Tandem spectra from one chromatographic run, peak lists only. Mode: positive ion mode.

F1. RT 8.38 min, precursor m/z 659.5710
1) 95.0923:4
2) 297.2782:12
3) 305.2434:7
4) 335.2264:6
5) 336.2785:6
6) 358.3553:10
7) 377.2686:10
8) 475.3026:5
9) 495.2422:4
10) 495.2721:10
11) 531.3672:5
12) 549.3135:12
13) 550.3051:5
14) 551.3274:35
15) 587.4363:4
16) 605.3424:8
17) 606.3525:8
18) 607.3874:100
19) 607.4281:9
20) 617.5099:8
21) 619.4037:4
22) 621.4464:5
23) 640.6274:6

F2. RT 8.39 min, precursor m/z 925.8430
1) 79.0553:45
2) 125.0977:41
3) 155.1030:44
4) 204.1428:40
5) 217.1621:41
6) 261.2174:32
7) 273.1796:100
8) 274.1878:31
9) 274.2776:44
10) 355.2725:38
11) 411.3599:31
12) 475.2617:38
13) 565.4813:35
14) 572.3895:44
15) 600.4937:34
16) 610.4591:68
17) 611.4120:38
18) 613.4619:41
19) 616.4476:46
20) 629.4838:51
21) 633.5103:32
22) 653.4563:100
23) 723.5037:50
24) 815.6353:62
25) 837.6138:46
26) 879.5439:32
27) 906.6606:53
28) 908.6042:35

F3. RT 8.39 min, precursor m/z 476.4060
1) 162.1395:5
2) 239.1419:3
3) 261.0361:2
4) 282.9753:4
5) 305.0420:2
6) 305.0604:3
7) 334.2655:2
8) 419.2620:5
9) 439.4686:1
10) 476.4075:100

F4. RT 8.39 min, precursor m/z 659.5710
1) 69.0683:11
2) 136.1216:21
3) 163.1492:10
4) 177.1648:21
5) 199.1038:12
6) 219.0719:10
7) 283.1292:14
8) 283.2822:12
9) 301.2515:12
10) 376.2562:29
11) 377.2629:14
12) 474.3017:21
13) 495.2526:25
14) 551.3378:57
15) 551.3579:20
16) 586.4432:24
17) 605.3785:18
18) 605.6102:17
19) 605.7201:18
20) 607.3864:100
21) 607.4182:10
22) 618.4634:11
23) 619.4766:14
24) 619.5300:11
25) 620.4495:28
26) 621.3959:21
27) 630.5095:11
28) 640.6287:12

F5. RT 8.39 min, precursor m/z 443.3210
1) 137.1306:89
2) 149.0475:100
3) 161.1381:64
4) 216.1343:78
5) 288.9727:83
6) 325.3124:36
7) 341.0147:100
8) 355.1954:39
9) 359.1638:50
10) 413.1818:58

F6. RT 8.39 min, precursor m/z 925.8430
1) 142.9402:26
2) 232.7477:100
3) 256.1694:26
4) 275.2628:30
5) 318.2445:45
6) 361.2195:20
7) 367.2945:26
8) 387.3666:26
9) 463.3091:22
10) 472.2777:33
11) 504.1135:66
12) 517.3873:20
13) 535.4550:20
14) 575.4684:21
15) 595.4664:25
16) 598.4750:20
17) 611.4571:25
18) 614.4694:32
19) 629.4539:47
20) 643.4043:28
21) 643.4592:23
22) 648.4930:21
23) 648.5165:20
24) 663.5798:25
25) 725.4870:25
26) 801.6205:22
27) 895.7441:22
28) 913.5935:29

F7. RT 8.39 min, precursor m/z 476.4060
1) 82.0238:2
2) 107.0812:2
3) 233.2282:1
4) 260.2448:3
5) 291.2365:2
6) 305.0597:7
7) 305.0695:3
8) 307.1314:1
9) 309.1078:2
10) 377.1713:1
11) 377.2126:6
12) 389.0549:2
13) 406.1241:3
14) 414.1210:3
15) 419.2148:2
16) 419.2635:1
17) 421.3603:3
18) 474.7345:3
19) 476.4088:100

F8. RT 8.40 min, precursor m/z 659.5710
1) 263.2003:16
2) 305.1804:5
3) 323.3034:20
4) 324.2834:7
5) 339.2863:9
6) 340.2943:6
7) 349.2253:8
8) 354.2763:7
9) 415.3354:6
10) 439.2095:5
11) 475.3159:7
12) 475.3727:6
13) 497.4417:6
14) 530.3823:17
15) 536.4462:11
16) 536.5120:7
17) 542.1356:9
18) 549.3195:9
19) 550.3372:7
20) 551.3289:55
21) 551.3495:14
22) 575.1961:13
23) 586.4354:8
24) 595.3114:8
25) 606.3804:9
26) 607.3989:100
27) 617.5322:8
28) 643.4558:8

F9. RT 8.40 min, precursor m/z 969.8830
1) 337.1842:80
2) 338.9236:100
3) 353.2258:40
4) 439.3515:23
5) 508.7177:26
6) 571.3910:31
7) 586.4725:32
8) 611.4819:17
9) 640.4958:23
10) 653.4646:17
11) 655.4864:33
12) 655.5214:24
13) 671.4949:38
14) 672.4614:66
15) 673.5012:79
16) 675.5139:20
17) 679.5502:19
18) 687.4766:22
19) 688.4924:22
20) 690.4853:26
21) 781.6083:27
22) 851.6199:25
23) 861.6031:31
24) 862.6335:19
25) 868.5865:20
26) 880.6453:37
27) 950.7037:46
28) 967.7405:33

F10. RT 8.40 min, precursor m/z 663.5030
1) 495.2701:10
2) 551.3271:38
3) 552.3323:8
4) 607.3918:100
5) 608.3977:23
6) 609.3998:5
7) 646.6031:5

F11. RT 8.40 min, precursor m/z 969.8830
1) 63.9142:31
2) 136.0677:25
3) 177.0856:31
4) 220.9823:54
5) 227.1263:25
6) 336.2197:32
7) 337.2870:94
8) 377.2864:61
9) 479.3408:27
10) 493.3569:30
11) 532.3732:26
12) 606.5484:50
13) 640.4937:63
14) 655.5033:41
15) 655.5219:42
16) 673.4797:88
17) 675.4843:55
18) 686.4305:43
19) 687.4672:63
20) 687.4940:44
21) 690.5150:58
22) 783.7100:26
23) 858.6241:30
24) 863.5882:30
25) 880.6387:100
26) 881.6331:28
27) 893.7489:27
28) 903.4109:34

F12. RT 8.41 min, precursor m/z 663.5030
1) 139.1493:4
2) 495.2607:22
3) 551.3301:77
4) 552.3204:25
5) 552.3403:8
6) 553.3431:8
7) 607.3918:100
8) 608.3947:48
9) 609.4215:6
10) 610.3892:5
11) 646.6104:5

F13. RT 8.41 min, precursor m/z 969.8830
1) 281.1299:18
2) 335.2213:39
3) 337.2495:15
4) 353.2195:38
5) 461.3508:18
6) 569.3802:21
7) 655.4890:26
8) 656.4828:24
9) 657.5018:21
10) 668.4932:17
11) 671.4637:36
12) 673.4667:17
13) 673.4911:19
14) 673.5242:29
15) 675.5192:43
16) 684.4790:21
17) 689.4879:50
18) 715.6492:15
19) 756.5547:20
20) 792.5452:23
21) 804.5623:21
22) 810.6429:44
23) 815.4436:18
24) 868.6323:22
25) 880.6128:97
26) 881.6450:80
27) 967.6572:24
28) 967.7048:100

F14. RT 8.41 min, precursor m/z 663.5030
1) 495.2627:9
2) 496.2721:7
3) 551.3301:60
4) 551.3678:6
5) 552.3225:13
6) 607.3931:100
7) 608.3867:14
8) 608.4074:9
9) 646.6039:8
10) 663.5098:6

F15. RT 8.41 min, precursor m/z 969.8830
1) 97.0982:18
2) 321.2309:13
3) 353.2233:22
4) 392.2974:21
5) 485.3510:38
6) 519.4404:14
7) 561.3722:19
8) 630.4725:18
9) 639.5022:23
10) 671.5032:32
11) 675.5248:25
12) 682.5303:19
13) 687.4667:23
14) 688.4655:22
15) 689.4879:100
16) 754.5069:16
17) 807.5309:15
18) 835.6116:14
19) 863.6235:14
20) 880.6488:60
21) 881.6218:29
22) 882.6516:21
23) 912.7186:16
24) 951.7267:18
25) 951.7699:18
26) 953.7636:18
27) 967.7056:27
28) 969.8699:31

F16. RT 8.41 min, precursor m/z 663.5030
1) 335.1545:10
2) 551.3224:45
3) 551.3439:15
4) 552.3349:19
5) 607.3878:100
6) 608.3934:45
7) 609.3912:5
8) 646.5980:6

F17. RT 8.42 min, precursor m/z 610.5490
1) 74.0121:10
2) 147.0641:34
3) 151.9888:9
4) 174.1197:11
5) 203.0303:7
6) 221.0826:29
7) 234.8411:10
8) 241.2104:7
9) 266.9999:11
10) 281.0526:19
11) 330.2700:7
12) 355.0668:100
13) 356.0723:54
14) 357.0673:15
15) 400.9889:11
16) 401.9859:12
17) 417.0331:8
18) 438.4435:16
19) 509.0535:13
20) 544.2660:8
21) 598.5901:6
22) 608.2436:6

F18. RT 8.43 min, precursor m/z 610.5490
1) 73.0456:11
2) 133.0812:15
3) 137.1326:9
4) 177.1218:6
5) 217.1058:8
6) 221.0891:39
7) 267.0113:10
8) 267.9972:18
9) 277.2028:6
10) 278.2122:7
11) 281.0543:41
12) 301.0673:23
13) 311.2839:6
14) 333.2689:7
15) 336.2517:11
16) 339.2903:7
17) 355.0678:100
18) 355.2185:6
19) 356.0613:48
20) 357.0612:16
21) 357.0798:18
22) 396.7338:7
23) 415.0369:15
24) 449.3367:10
25) 514.7866:30
26) 537.4263:10
27) 582.3574:10
28) 592.7519:8

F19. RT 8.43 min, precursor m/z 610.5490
1) 151.1082:13
2) 221.0751:13
3) 221.0875:66
4) 222.0891:49
5) 239.1497:23
6) 249.2580:14
7) 251.0965:36
8) 267.0008:76
9) 268.0032:29
10) 281.0526:38
11) 282.0544:49
12) 283.0513:26
13) 301.2100:14
14) 333.1916:19
15) 335.2465:21
16) 339.2949:39
17) 355.0685:100
18) 356.0643:25
19) 356.0784:26
20) 357.0608:48
21) 371.1016:21
22) 395.3253:13
23) 415.0425:22
24) 423.3219:20
25) 485.3719:20
26) 520.4379:14
27) 569.1624:13
28) 571.5184:13

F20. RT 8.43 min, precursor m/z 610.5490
1) 81.0703:6
2) 97.0921:6
3) 175.1515:5
4) 221.0742:8
5) 221.0896:14
6) 221.1534:5
7) 261.2235:8
8) 266.9957:13
9) 281.0319:5
10) 281.0511:19
11) 283.0526:8
12) 286.1456:8
13) 335.2640:5
14) 355.0719:100
15) 356.0629:15
16) 356.0787:12
17) 357.0746:37
18) 358.0616:5
19) 400.9808:5
20) 401.9764:5
21) 402.9706:5
22) 415.0278:14
23) 418.0315:12
24) 430.3667:4
25) 553.3901:5
26) 555.3828:12
27) 556.4039:6
28) 569.4572:5

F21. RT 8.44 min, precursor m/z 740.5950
1) 599.5040:100
2) 600.5051:38
3) 601.5128:10

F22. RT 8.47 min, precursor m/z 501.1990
1) 119.1229:2
2) 127.9358:4
3) 135.9573:6
4) 175.9409:4
5) 187.1418:3
6) 218.1161:2
7) 231.9913:2
8) 236.7583:4
9) 265.1952:7
10) 269.2757:7
11) 299.1036:3
12) 309.1008:3
13) 337.3343:3
14) 338.8145:7
15) 372.7297:2
16) 391.6843:2
17) 418.7115:2
18) 424.4677:4
19) 501.1934:100

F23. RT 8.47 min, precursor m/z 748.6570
1) 102.1289:100
2) 261.2130:16
3) 314.1346:20
4) 323.2805:16
5) 351.2098:51
6) 381.2709:37
7) 383.2192:38
8) 432.3217:17
9) 465.3932:25
10) 491.3137:16
11) 501.3225:16
12) 567.4324:16
13) 572.1215:17
14) 602.5229:24
15) 604.5376:56
16) 605.5449:25
17) 619.4507:66
18) 619.5260:30
19) 663.4421:19
20) 673.4235:47
21) 691.2915:16
22) 692.4481:35
23) 703.3300:18
24) 707.4873:16
25) 707.6403:27
26) 709.3849:16
27) 710.5342:29
28) 748.6473:39

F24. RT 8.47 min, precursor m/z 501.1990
1) 245.1069:1
2) 281.0561:3
3) 412.2254:1
4) 415.0426:4
5) 448.8558:2
6) 459.1207:2
7) 461.3286:1
8) 501.1945:100

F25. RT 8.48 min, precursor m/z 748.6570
1) 50.0562:10
2) 102.1235:42
3) 102.1307:100
4) 165.1134:72
5) 185.1322:13
6) 229.1986:10
7) 283.2671:12
8) 308.2918:10
9) 321.2256:9
10) 381.2539:30
11) 436.7958:18
12) 465.3034:9
13) 477.3066:28
14) 491.3348:19
15) 493.3314:19
16) 516.2080:20
17) 541.1360:11
18) 552.5033:37
19) 574.4582:9
20) 584.6735:9
21) 603.5248:9
22) 604.5193:21
23) 609.4744:20
24) 611.4082:18
25) 707.6183:11
26) 733.5565:15

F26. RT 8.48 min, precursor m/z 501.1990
1) 93.0740:2
2) 170.1280:2
3) 244.9794:2
4) 283.0508:7
5) 283.0939:4
6) 285.0706:6
7) 333.1501:3
8) 501.1917:100

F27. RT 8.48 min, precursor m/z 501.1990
1) 73.0453:3
2) 281.0502:2
3) 314.2127:2
4) 373.1585:3
5) 374.1513:2
6) 395.7141:1
7) 501.1953:100

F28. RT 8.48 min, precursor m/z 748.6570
1) 102.1264:100
2) 103.1311:44
3) 165.1532:21
4) 193.0484:12
5) 299.2284:30
6) 312.2247:16
7) 335.2265:34
8) 336.2283:28
9) 441.3556:19
10) 453.3227:15
11) 455.2182:14
12) 495.3129:13
13) 518.2985:22
14) 559.4673:27
15) 568.4323:46
16) 579.4279:15
17) 600.5184:38
18) 601.5217:22
19) 603.1458:15
20) 604.5339:15
21) 620.4367:24
22) 635.4554:17
23) 673.4974:20
24) 691.5805:24
25) 694.6257:15
26) 703.3030:14
27) 709.4711:16
28) 733.6010:13

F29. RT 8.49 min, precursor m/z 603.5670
1) 67.0552:34
2) 70.9729:14
3) 79.0573:21
4) 93.0679:27
5) 95.0840:22
6) 97.1003:16
7) 111.1180:14
8) 121.1033:19
9) 127.1098:10
10) 135.1162:43
11) 135.1259:25
12) 139.1147:17
13) 154.1335:11
14) 163.1463:21
15) 191.1381:16
16) 247.2433:45
17) 259.7522:9
18) 265.2527:56
19) 266.2558:100
20) 291.1964:13
21) 313.2748:11
22) 322.2892:10
23) 345.2173:14
24) 377.1176:18
25) 440.3849:12
26) 497.2256:10
27) 543.4950:10
28) 561.3539:10

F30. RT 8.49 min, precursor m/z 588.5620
1) 79.9006:7
2) 137.0389:5
3) 209.1862:4
4) 262.2632:13
5) 298.7111:8
6) 306.2554:5
7) 306.2764:26
8) 308.2946:100
9) 309.2797:9
10) 309.3076:20
11) 324.2947:5
12) 326.2906:5
13) 326.3066:28
14) 327.3020:11
15) 327.3195:10
16) 417.0350:4
17) 418.2448:4
18) 419.2525:12
19) 420.2564:6
20) 447.9649:5
21) 453.4658:7
22) 475.3207:5
23) 492.3087:9
24) 531.3791:21
25) 532.3885:14
26) 572.5378:10

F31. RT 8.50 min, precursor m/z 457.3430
1) 102.1230:1
2) 107.0868:2
3) 121.1001:2
4) 177.0903:1
5) 184.9935:1
6) 251.0475:6
7) 285.0933:4
8) 363.1824:2
9) 394.2792:1
10) 409.7838:1
11) 411.1673:12
12) 412.1437:2
13) 417.1440:1
14) 428.3654:3
15) 457.3470:100

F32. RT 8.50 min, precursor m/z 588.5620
1) 93.0683:4
2) 117.0669:7
3) 175.1544:7
4) 241.1967:6
5) 242.9288:4
6) 250.2481:7
7) 250.2610:6
8) 262.2448:11
9) 295.2351:4
10) 306.2783:11
11) 308.2933:100
12) 309.2938:14
13) 310.2953:6
14) 326.3059:37
15) 327.3113:16
16) 474.3131:8
17) 475.3214:45
18) 476.3245:6
19) 531.3938:11
20) 532.3812:5

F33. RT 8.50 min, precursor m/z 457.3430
1) 136.0888:61
2) 161.1326:31
3) 217.1146:31
4) 285.1003:27
5) 307.1278:22
6) 311.1038:100
7) 312.1112:36
8) 335.1605:44
9) 335.2706:47
10) 337.1797:28
11) 347.2252:20
12) 363.1647:24
13) 363.1800:45
14) 364.1787:23
15) 364.7128:34
16) 385.1439:38
17) 411.1656:36
18) 412.1602:52
19) 417.3221:33
20) 425.3186:28
21) 428.3569:61
22) 428.3721:23
23) 439.3437:56
24) 447.4305:23

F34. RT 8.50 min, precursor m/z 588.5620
1) 262.2537:13
2) 306.2805:18
3) 308.2888:100
4) 309.2956:24
5) 315.2312:4
6) 324.2864:14
7) 326.3077:40
8) 327.3063:8
9) 327.8123:5
10) 474.3223:7
11) 475.3187:30
12) 476.3239:5
13) 530.3928:4
14) 531.3656:13
15) 531.3837:5
16) 532.3970:7

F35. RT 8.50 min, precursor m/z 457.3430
1) 123.0817:2
2) 177.1141:2
3) 203.1397:1
4) 245.1183:1
5) 285.0883:2
6) 286.2055:3
7) 363.1783:2
8) 385.1366:3
9) 403.2120:3
10) 411.1770:2
11) 412.1658:1
12) 414.2245:1
13) 428.3639:9
14) 457.3487:100

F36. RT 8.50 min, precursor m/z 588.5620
1) 262.2459:6
2) 271.2415:5
3) 306.2791:10
4) 307.2783:4
5) 308.2943:100
6) 309.2855:9
7) 309.3008:10
8) 324.2865:6
9) 326.3048:37
10) 327.3073:16
11) 363.1855:6
12) 366.3039:6
13) 474.3193:10
14) 475.3133:27
15) 476.3178:5
16) 530.3996:7
17) 531.3505:6
18) 531.3801:19

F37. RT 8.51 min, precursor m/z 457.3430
1) 89.0583:23
2) 133.0870:75
3) 135.0767:48
4) 164.0799:60
5) 175.1509:40
6) 184.0455:21
7) 195.0622:26
8) 214.1326:45
9) 231.1500:22
10) 267.2266:25
11) 268.1675:40
12) 283.2092:33
13) 285.0616:23
14) 285.0923:33
15) 315.1548:28
16) 328.0393:60
17) 335.1967:40
18) 337.1758:30
19) 339.3138:37
20) 394.1582:100
21) 411.1606:28
22) 415.3878:22
23) 428.3427:25
24) 438.3167:45
25) 440.1108:40
26) 442.4370:23

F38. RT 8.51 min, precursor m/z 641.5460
1) 252.2929:25
2) 263.2470:28
3) 304.2258:28
4) 338.2886:43
5) 359.2612:35
6) 360.2561:36
7) 519.0008:32
8) 601.4364:25
9) 639.4904:100
10) 639.5239:57

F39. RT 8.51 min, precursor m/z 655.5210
1) 133.0861:32
2) 135.1163:42
3) 162.1292:21
4) 185.8434:18
5) 221.1327:17
6) 243.2087:44
7) 259.0580:16
8) 271.2094:31
9) 273.0676:42
10) 279.2511:19
11) 283.1698:27
12) 330.0656:19
13) 339.2884:17
14) 341.3042:27
15) 395.9629:25
16) 399.3028:21
17) 400.3094:21
18) 405.2950:22
19) 482.3668:17
20) 528.5217:47
21) 534.2125:26
22) 609.1964:60
23) 617.4432:22
24) 639.4931:19
25) 640.5902:100
26) 650.4626:23

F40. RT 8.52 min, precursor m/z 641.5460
1) 359.2543:34
2) 360.2589:50
3) 604.3503:22
4) 622.5603:24
5) 639.4727:27
6) 639.4971:100
7) 639.5340:16

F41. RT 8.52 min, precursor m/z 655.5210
1) 81.0714:21
2) 165.1682:68
3) 189.1633:30
4) 249.1316:33
5) 342.2966:26
6) 344.2435:29
7) 371.2166:75
8) 378.3651:21
9) 399.2898:37
10) 400.3004:53
11) 447.2643:20
12) 461.3990:22
13) 474.3403:36
14) 478.0067:23
15) 481.1581:25
16) 557.3703:21
17) 557.4013:21
18) 557.4457:25
19) 557.8785:73
20) 587.2809:37
21) 587.6047:26
22) 588.3610:23
23) 612.1962:55
24) 614.4158:26
25) 615.4339:100
26) 616.5806:21
27) 617.5679:25
28) 636.5983:27

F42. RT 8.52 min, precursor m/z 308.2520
1) 122.1024:6
2) 123.1106:9
3) 126.0569:4
4) 154.1300:10
5) 170.0394:14
6) 193.0503:5
7) 210.9948:6
8) 211.0074:12
9) 212.0094:5
10) 227.0335:10
11) 235.2022:14
12) 248.2578:7
13) 252.9655:8
14) 266.9882:9
15) 267.0010:16
16) 267.0261:5
17) 267.9924:7
18) 268.0598:100
19) 269.1499:6
20) 270.0576:11
21) 270.2809:8
22) 270.2931:10
23) 271.0645:9
24) 271.1352:8
25) 271.2859:7
26) 292.1537:9

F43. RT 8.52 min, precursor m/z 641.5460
1) 89.0582:24
2) 304.2372:25
3) 338.2826:25
4) 359.2464:27
5) 360.2586:67
6) 639.4896:100

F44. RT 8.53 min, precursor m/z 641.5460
1) 338.2750:30
2) 339.2787:26
3) 359.2558:38
4) 360.2563:33
5) 361.2625:18
6) 417.3088:17
7) 589.3735:27
8) 639.5056:100
9) 639.9449:19

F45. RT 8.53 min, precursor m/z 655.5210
1) 173.1273:52
2) 219.1793:29
3) 245.2219:40
4) 263.2253:28
5) 300.2910:32
6) 319.2190:66
7) 342.3073:45
8) 399.2345:26
9) 399.2967:91
10) 400.3065:38
11) 415.0243:25
12) 453.1648:23
13) 459.2836:22
14) 462.9412:31
15) 469.1735:71
16) 489.3362:60
17) 510.4508:40
18) 558.4083:100
19) 573.4654:28
20) 585.1951:62
21) 588.4531:38
22) 588.5005:28
23) 612.2271:25
24) 615.4072:29
25) 617.4992:89
26) 622.5543:37
27) 634.6483:28
28) 641.4374:31

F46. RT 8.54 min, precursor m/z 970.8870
1) 231.2124:36
2) 263.2622:28
3) 281.9286:26
4) 307.2442:46
5) 328.1578:85
6) 353.2302:30
7) 366.7945:30
8) 407.1611:40
9) 443.3695:31
10) 520.3676:36
11) 558.3863:39
12) 640.4915:36
13) 655.3135:99
14) 655.4836:50
15) 657.4987:33
16) 671.4872:48
17) 673.5147:31
18) 687.4600:46
19) 687.4906:100
20) 687.5126:28
21) 689.4783:43
22) 690.4848:30
23) 804.6369:90
24) 881.6124:54
25) 883.6568:30
26) 884.6833:36
27) 950.4776:31
28) 968.7133:30

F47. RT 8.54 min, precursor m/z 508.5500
1) 105.0685:1
2) 107.0879:3
3) 133.0844:2
4) 173.1348:1
5) 177.1167:1
6) 239.1531:1
7) 279.2320:2
8) 284.1871:1
9) 335.1357:1
10) 353.1547:1
11) 361.1412:1
12) 379.1652:2
13) 398.3169:1
14) 407.1853:1
15) 448.3103:3
16) 453.2169:1
17) 467.2489:1
18) 469.4482:1
19) 505.5609:7
20) 508.5446:100

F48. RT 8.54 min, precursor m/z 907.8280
1) 223.1498:52
2) 243.2163:28
3) 275.1966:32
4) 279.2313:31
5) 283.2388:28
6) 307.1513:30
7) 313.2149:58
8) 337.2775:42
9) 338.2965:29
10) 395.3296:30
11) 430.0991:34
12) 440.3531:31
13) 473.3817:27
14) 503.3081:98
15) 579.4412:50
16) 599.5355:40
17) 611.4499:65
18) 613.4814:100
19) 614.4964:41
20) 614.5306:28
21) 625.4522:36
22) 627.4600:31
23) 629.4785:75
24) 630.4800:29
25) 704.4452:41
26) 784.4853:84
27) 891.6827:43
28) 892.6949:75

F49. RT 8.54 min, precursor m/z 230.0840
1) 97.1010:11
2) 119.0802:7
3) 147.0810:17
4) 148.0896:100
5) 148.1928:6
6) 149.0811:8
7) 150.0586:6
8) 151.0758:11
9) 169.8830:7
10) 189.1097:22
11) 190.0906:13
12) 191.1445:21
13) 202.0456:8

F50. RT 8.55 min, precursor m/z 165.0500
1) 83.0587:46
2) 123.0759:5
3) 124.0871:100
4) 135.0931:4
5) 136.1008:8
6) 148.0859:40
7) 149.0893:9
8) 165.0484:4

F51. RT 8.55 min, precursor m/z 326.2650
1) 62.0596:27
2) 69.0643:26
3) 109.1048:59
4) 149.1360:50
5) 150.1335:23
6) 185.0527:43
7) 185.1313:75
8) 187.1422:61
9) 195.9352:29
10) 205.1102:30
11) 214.1665:27
12) 247.2552:39
13) 250.2206:37
14) 252.9567:29
15) 265.2498:28
16) 268.9760:48
17) 269.1602:23
18) 269.2311:77
19) 281.0624:25
20) 289.1728:27
21) 308.2968:55
22) 309.2825:46
23) 310.2765:25
24) 326.2660:100

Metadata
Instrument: Xevo TQ MS
Run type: blank
Data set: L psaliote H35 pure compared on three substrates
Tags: Hyperparasite fungi
